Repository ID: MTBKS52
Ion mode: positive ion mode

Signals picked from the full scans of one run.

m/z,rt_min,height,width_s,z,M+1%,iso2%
335.157,14.16,1.4e2,7,1,23,-
742.521,14.20,1.8e2,4,-,-,-
497.316,14.20,1.7e2,9,1,40,11
271.093,14.22,1.0e2,6,1,18,-
385.192,14.23,9.9e1,4,-,-,-
626.332,14.24,7.3e1,8,2,57,-
531.407,14.25,1.0e3,8,1,39,-
711.473,14.25,6.5e2,8,1,47,14
756.532,14.25,2.4e2,7,1,52,18
384.196,14.25,2.2e2,10,2,49,-
742.515,14.25,2.1e2,8,1,45,13
335.263,14.25,1.4e2,9,1,23,-
625.330,14.25,1.3e2,11,2,63,-
693.466,14.25,9.8e1,6,1,52,-
626.327,14.25,7.1e1,8,-,-,-
733.455,14.26,7.6e2,9,1,43,14
549.419,14.26,4.9e2,9,1,40,-
739.431,14.26,1.5e2,6,2,88,-
693.457,14.26,1.1e2,5,-,-,-
271.195,14.26,9.0e1,7,-,-,-
813.403,14.26,6.6e1,9,1,65,57
728.501,14.27,2.9e2,8,1,43,16
385.196,14.27,1.3e2,9,2,42,-
616.417,14.28,9.9e1,7,-,-,-
600.422,14.28,9.9e1,7,1,44,-
337.278,14.28,9.4e1,8,-,-,-
615.403,14.28,7.2e1,5,-,-,-
633.421,14.29,1.1e2,7,-,-,-
599.414,14.29,1.1e2,8,-,-,-
263.242,14.29,1.1e2,9,-,-,-
617.423,14.29,1.1e2,7,1,42,17
433.250,14.30,7.1e1,9,-,-,-
355.289,14.31,6.7e1,9,-,-,-
448.261,14.41,1.6e2,16,-,-,-
483.279,14.51,9.6e1,17,1,24,-
271.099,14.51,7.8e1,32,-,-,-
539.197,14.55,2.2e2,31,1,34,-
448.263,14.56,1.9e2,9,-,-,-
270.100,14.56,1.7e2,38,2,27,-
965.545,14.56,1.1e2,19,1,56,-
465.264,14.57,8.2e2,34,1,26,-
447.253,14.57,7.9e2,35,1,25,-
541.195,14.59,1.1e2,26,-,-,-
311.263,14.60,2.5e2,35,-,-,-
537.194,14.60,7.7e1,14,1,43,-
505.259,14.64,1.9e2,31,1,27,-
467.276,14.65,7.1e1,14,-,-,-
637.316,14.66,1.8e2,6,1,40,-
256.268,14.66,1.3e2,8,-,-,-
540.204,14.66,7.3e1,15,-,-,-
731.446,14.68,8.0e1,10,-,-,-
184.993,14.74,7.7e1,5,-,-,-
282.284,14.87,1.3e2,7,1,30,-
140.998,14.96,6.6e1,19,-,-,-
182.969,14.97,6.7e1,2,-,-,-
339.170,14.99,6.8e1,6,-,-,-
337.172,15.00,1.3e2,4,-,-,-
243.889,15.04,7.2e1,10,-,-,-
182.971,15.09,8.2e1,7,-,-,-
143.965,15.11,1.1e2,28,-,-,-
184.991,15.12,1.2e2,63,-,-,-
313.279,15.13,1.2e2,31,-,-,-
100.510,15.14,2.1e2,51,-,-,-
115.969,15.14,6.9e1,22,-,-,-
112.521,15.15,9.8e1,41,-,-,-
139.992,15.17,2.2e2,50,-,-,-
111.018,15.20,8.2e2,64,-,-,-
182.971,15.20,1.0e2,15,-,-,-
112.018,15.20,4.4e2,53,-,-,-
243.891,15.20,7.6e1,24,-,-,-
111.524,15.21,1.5e2,52,-,-,-
140.999,15.24,8.7e1,19,-,-,-
141.987,15.27,7.9e1,5,-,-,-
589.249,15.28,6.6e1,6,-,-,-
568.198,15.31,1.9e2,5,1,58,-
373.105,15.31,1.1e2,5,1,27,-
519.149,15.31,1.1e2,4,1,54,-
582.217,15.31,1.1e2,5,-,-,-
575.111,15.31,6.8e1,3,-,-,-
593.282,15.31,5.0e2,5,1,38,13
371.106,15.31,4.4e2,5,-,-,-
559.140,15.31,3.4e2,5,1,47,38
372.108,15.31,1.9e2,4,-,-,-
554.184,15.31,1.5e2,5,1,58,-
184.993,15.32,1.0e2,4,-,-,-
113.018,15.34,9.7e1,45,-,-,-
110.021,15.39,1.0e2,62,-,-,-
140.999,15.47,7.8e1,16,-,-,-
593.282,15.58,6.6e1,5,-,-,-
384.356,15.59,7.8e1,6,-,-,-
182.974,15.60,1.0e2,33,-,-,-
141.964,15.61,1.3e2,40,-,-,-
782.579,15.65,1.2e2,39,1,51,-
338.347,15.67,3.0e2,11,1,27,-
406.336,15.68,1.5e2,13,-,-,-
384.353,15.68,1.0e2,9,-,-,-
552.562,15.72,6.9e1,8,-,-,-
552.552,15.74,6.9e1,7,-,-,-
937.595,15.75,1.7e2,11,1,55,-
932.641,15.78,9.1e1,11,-,-,-
393.223,15.80,7.7e1,7,-,-,-
566.573,15.80,7.3e1,11,-,-,-
395.226,15.81,1.7e2,5,-,-,-
580.588,15.88,7.2e1,20,-,-,-
550.542,15.94,6.7e1,11,-,-,-
756.565,15.96,8.3e1,15,-,-,-
578.572,15.96,7.0e1,72,-,-,-
284.299,15.97,3.6e2,5,1,24,-
564.558,15.99,6.9e1,32,-,-,-
600.428,16.00,6.8e1,5,-,-,-
552.556,16.02,7.4e1,32,-,-,-
367.290,16.02,1.4e2,4,-,-,-
620.621,16.03,7.2e1,10,-,-,-
310.306,16.04,1.5e3,4,-,-,-
311.319,16.04,4.7e2,5,1,19,-
594.602,16.05,7.2e1,44,-,-,-
566.571,16.07,7.5e1,19,-,-,-
782.582,16.12,6.7e1,16,1,52,-
592.589,16.13,8.0e1,35,-,-,-
336.331,16.19,3.6e2,4,1,28,-
319.306,16.19,8.7e1,4,-,-,-
642.220,16.25,2.3e2,4,-,-,-
633.158,16.26,5.0e2,4,1,64,42
643.221,16.26,1.6e2,4,-,-,-
649.134,16.26,1.4e2,3,1,48,36
628.202,16.27,3.6e2,4,1,64,-
644.217,16.27,1.2e2,4,1,55,22
656.233,16.27,8.1e1,3,1,59,-
580.590,16.29,7.3e1,12,-,-,-
618.604,16.31,6.6e1,8,-,-,-
101.073,16.47,1.6e2,84,-,-,-
625.207,16.52,1.1e2,6,-,-,-
610.191,16.53,4.3e2,9,1,62,44
626.205,16.54,9.1e1,8,-,-,-
624.209,16.56,1.7e2,9,-,-,-
413.270,16.67,8.9e2,4,1,31,-
391.289,16.67,5.9e2,4,1,28,-
149.027,16.67,1.7e2,4,-,-,-
279.164,16.67,7.2e1,5,-,-,-
803.556,16.68,2.1e2,4,1,59,-
393.303,16.69,2.6e2,4,1,25,-
551.193,16.83,1.6e2,5,-,-,-
519.147,16.83,8.3e1,6,1,52,-
536.168,16.84,1.6e3,6,1,54,39
550.188,16.84,2.6e2,6,1,53,38
541.129,16.85,3.4e2,6,1,55,37
557.103,16.85,1.4e2,6,1,49,42
957.572,16.97,8.9e1,6,1,60,-
339.340,17.01,1.6e3,2,-,-,-
675.684,17.01,6.7e2,3,1,54,13
338.786,17.01,5.0e2,3,-,-,-
338.870,17.01,3.7e2,3,-,-,-
266.175,17.01,1.0e2,4,-,-,-
338.318,17.01,2.6e3,3,-,-,-
321.322,17.01,3.1e2,4,1,33,-
954.626,17.01,2.7e2,8,1,64,-
250.182,17.01,2.2e2,4,1,19,-
228.202,17.01,1.5e2,4,-,-,-
312.335,17.02,1.6e2,3,-,-,-
406.336,17.02,1.3e2,4,1,33,-
959.580,17.03,8.3e2,8,1,56,19
312.331,17.03,1.6e2,5,-,-,-
853.468,17.04,7.5e1,12,1,58,-
893.503,17.05,8.7e1,10,1,55,23
933.534,17.06,1.4e2,9,-,-,-
594.605,17.06,8.1e1,17,1,49,-
592.588,17.06,6.9e1,12,-,-,-
636.648,17.06,6.7e1,3,-,-,-
620.618,17.07,7.3e1,26,-,-,-
893.492,17.08,8.4e1,5,-,-,-
594.599,17.11,7.1e1,4,-,-,-
606.598,17.12,6.9e1,9,-,-,-
685.443,17.17,6.0e2,7,1,47,12
764.542,17.17,5.5e2,7,1,40,-
763.525,17.17,5.0e2,6,-,-,-
687.460,17.17,1.1e2,6,-,-,-
747.536,17.17,1.1e2,6,1,59,-
701.414,17.17,8.3e1,6,-,-,-
578.571,17.17,6.9e1,11,-,-,-
750.530,17.17,5.7e2,6,1,55,17
708.517,17.17,4.7e2,7,1,52,-
694.505,17.17,4.2e2,6,1,53,-
680.489,17.17,1.0e2,4,-,-,-
608.620,17.17,7.2e1,15,-,-,-
663.463,17.18,4.1e2,5,1,43,-
606.606,17.21,7.2e1,6,-,-,-
580.581,17.23,7.3e1,7,-,-,-
622.627,17.24,6.7e1,8,-,-,-
618.603,17.30,6.8e1,27,-,-,-
648.644,17.31,6.8e1,11,-,-,-
620.614,17.33,6.7e1,4,1,63,-
566.570,17.38,7.1e1,27,-,-,-
608.618,17.39,7.5e1,18,-,-,-
620.626,17.39,7.2e1,2,-,-,-
592.586,17.39,7.1e1,14,-,-,-
590.569,17.40,6.9e1,13,1,52,-
564.553,17.42,6.6e1,14,-,-,-
578.566,17.42,6.6e1,13,-,-,-
610.632,17.43,6.7e1,10,-,-,-
622.626,17.43,6.6e1,6,1,51,-
1572.067,17.45,2.6e2,3,1,110,66
596.610,17.45,6.9e1,11,-,-,-
805.481,17.45,6.7e1,4,-,-,-
797.526,17.45,5.0e3,3,1,44,11
792.570,17.45,1.6e3,3,1,47,16
771.473,17.45,6.8e2,3,1,47,14
731.443,17.45,4.7e2,4,-,-,-
613.491,17.45,4.1e2,3,1,50,-
806.587,17.45,3.9e2,4,1,47,-
691.413,17.45,3.9e2,3,1,38,-
766.518,17.45,1.7e2,3,1,59,-
865.516,17.45,1.5e2,4,-,-,-
726.477,17.45,1.0e2,3,-,-,-
787.459,17.45,9.5e1,4,-,-,-
748.454,17.45,8.9e1,3,-,-,-
862.617,17.45,8.7e1,4,-,-,-
788.468,17.45,8.6e1,4,-,-,-
747.420,17.45,7.1e1,4,-,-,-
793.572,17.46,7.7e2,3,1,33,-
813.504,17.46,3.6e2,4,1,60,25
753.415,17.46,2.0e2,3,1,55,14
833.482,17.46,1.1e2,4,1,45,-
594.601,17.46,8.1e1,21,-,-,-
606.599,17.47,7.3e1,20,-,-,-
620.620,17.52,7.2e1,21,-,-,-
618.602,17.52,6.8e1,3,-,-,-
622.630,17.54,6.7e1,18,-,-,-
566.575,17.56,6.7e1,3,-,-,-
634.627,17.56,6.6e1,5,1,49,-
226.959,17.61,7.8e1,10,-,-,-
467.108,17.62,1.8e2,4,1,43,37
608.617,17.67,7.6e1,15,-,-,-
636.648,17.67,6.6e1,21,-,-,-
648.648,17.67,6.6e1,15,-,-,-
590.569,17.68,7.0e1,10,-,-,-
566.571,17.68,7.0e1,12,1,47,-
594.603,17.69,7.6e1,15,-,-,-
580.586,17.73,6.8e1,10,-,-,-
634.635,17.74,7.0e1,20,-,-,-
592.579,17.74,6.9e1,7,-,-,-
578.571,17.75,6.8e1,11,-,-,-
606.602,17.78,7.6e1,14,-,-,-
552.554,17.78,7.0e1,12,-,-,-
144.983,17.79,4.7e2,14,-,-,-
146.984,17.79,2.7e2,7,-,-,-
103.959,17.79,1.7e2,6,-,-,-
486.825,17.80,8.9e2,3,1,12,16
527.851,17.80,4.1e2,3,-,-,-
487.826,17.80,3.1e2,5,-,-,-
445.805,17.80,2.1e2,4,-,-,-
484.834,17.80,1.8e2,2,-,-,-
111.017,17.81,9.6e2,3,-,-,-
112.017,17.81,5.6e2,2,-,-,-
139.990,17.81,4.6e2,2,-,-,-
143.963,17.81,3.8e2,2,-,-,-
151.955,17.81,2.6e2,2,-,-,-
100.510,17.81,2.6e2,2,-,-,-
111.523,17.81,1.9e2,2,-,-,-
113.018,17.81,1.2e2,2,-,-,-
112.521,17.81,1.2e2,2,-,-,-
302.901,17.81,1.1e2,2,-,-,-
190.987,17.81,8.6e1,4,-,-,-
149.957,17.82,4.1e2,2,-,-,-
299.891,17.82,2.8e2,3,-,-,-
153.956,17.82,1.9e2,2,-,-,-
223.993,17.83,1.5e2,5,-,-,-
186.961,17.83,2.8e2,13,-,-,-
303.891,17.83,1.4e2,4,-,-,-
270.893,17.83,1.2e2,3,-,-,-
282.916,17.83,1.1e2,6,-,-,-
169.982,17.83,8.4e1,10,-,-,-
274.866,17.83,8.4e1,6,-,-,-
242.892,17.86,9.3e1,5,-,-,-
242.889,17.87,1.0e2,4,-,-,-
213.894,17.88,8.0e1,5,-,-,-
254.919,17.88,7.6e1,3,-,-,-
172.962,17.89,1.3e2,3,-,-,-
131.934,17.89,1.1e2,3,-,-,-
199.985,17.90,9.1e1,3,-,-,-
128.955,17.93,1.9e2,19,-,-,-
158.964,17.94,4.6e2,19,-,-,-
110.020,17.95,2.3e2,16,-,-,-
154.993,17.95,1.9e2,19,-,-,-
111.981,17.95,1.1e2,5,-,-,-
182.988,17.96,1.9e2,14,-,-,-
408.792,17.96,7.7e1,18,-,-,-
159.973,17.98,7.7e1,24,-,-,-
130.970,18.01,2.5e2,22,-,-,-
258.891,18.01,1.7e2,20,1,29,-
287.894,18.01,1.2e2,13,-,-,-
171.997,18.01,6.7e1,15,-,-,-
113.963,18.02,5.8e2,31,-,-,-
141.959,18.05,6.0e2,47,-,-,-
139.971,18.05,7.1e1,7,-,-,-
114.970,18.11,6.7e1,23,-,-,-
142.966,18.11,7.3e1,28,-,-,-
246.869,18.16,1.6e2,16,1,20,-
111.973,18.20,7.2e1,9,-,-,-
139.969,18.26,7.2e1,20,-,-,-
118.946,18.74,6.7e1,55,-,-,-
